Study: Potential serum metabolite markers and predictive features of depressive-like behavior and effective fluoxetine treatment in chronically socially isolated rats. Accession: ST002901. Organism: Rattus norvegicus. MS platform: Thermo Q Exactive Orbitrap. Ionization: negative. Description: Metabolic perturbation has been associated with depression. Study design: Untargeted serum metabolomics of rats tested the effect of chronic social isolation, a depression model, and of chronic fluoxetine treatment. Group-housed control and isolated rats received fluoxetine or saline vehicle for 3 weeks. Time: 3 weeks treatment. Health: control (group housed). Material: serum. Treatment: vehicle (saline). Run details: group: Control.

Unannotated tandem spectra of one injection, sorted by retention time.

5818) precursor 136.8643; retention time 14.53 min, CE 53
68.235 / 182 | 93.035 / 999 | 115.121 / 181 | 128.794 / 215 | 136.864 / 614

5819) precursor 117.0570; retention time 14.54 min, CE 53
70.967 / 417 | 73.030 / 429 | 99.927 / 999

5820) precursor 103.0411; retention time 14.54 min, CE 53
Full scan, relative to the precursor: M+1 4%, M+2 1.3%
61.578 / 639 | 64.784 / 662 | 74.025 / 999 | 79.889 / 678 | 92.334 / 610

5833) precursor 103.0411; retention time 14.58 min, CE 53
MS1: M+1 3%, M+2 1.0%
57.034 / 270 | 59.014 / 999 | 72.944 / 244 | 73.030 / 344 | 103.041 / 905

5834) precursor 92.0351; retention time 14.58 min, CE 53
56.399 / 110 | 81.601 / 103 | 82.571 / 112 | 92.035 / 999

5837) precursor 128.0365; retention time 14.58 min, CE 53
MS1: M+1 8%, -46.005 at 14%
61.114 / 354 | 84.163 / 440 | 128.037 / 999

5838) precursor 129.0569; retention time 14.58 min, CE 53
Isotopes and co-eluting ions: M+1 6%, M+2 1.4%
73.030 / 531 | 85.066 / 999 | 109.060 / 497 | 118.065 / 479

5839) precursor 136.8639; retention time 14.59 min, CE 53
93.036 / 999 | 121.033 / 245 | 136.864 / 825

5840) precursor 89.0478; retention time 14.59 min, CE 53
71.014 / 999 | 87.009 / 676

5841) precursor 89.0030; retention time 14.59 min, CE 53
71.014 / 999 | 87.010 / 639

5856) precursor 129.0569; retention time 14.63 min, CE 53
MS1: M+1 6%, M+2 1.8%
50.011 / 511 | 54.069 / 471 | 84.944 / 999 | 113.259 / 570 | 127.297 / 619

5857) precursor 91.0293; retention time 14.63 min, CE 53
58.309 / 294 | 62.306 / 281 | 62.901 / 267 | 67.898 / 275 | 79.600 / 283 | 91.030 / 999
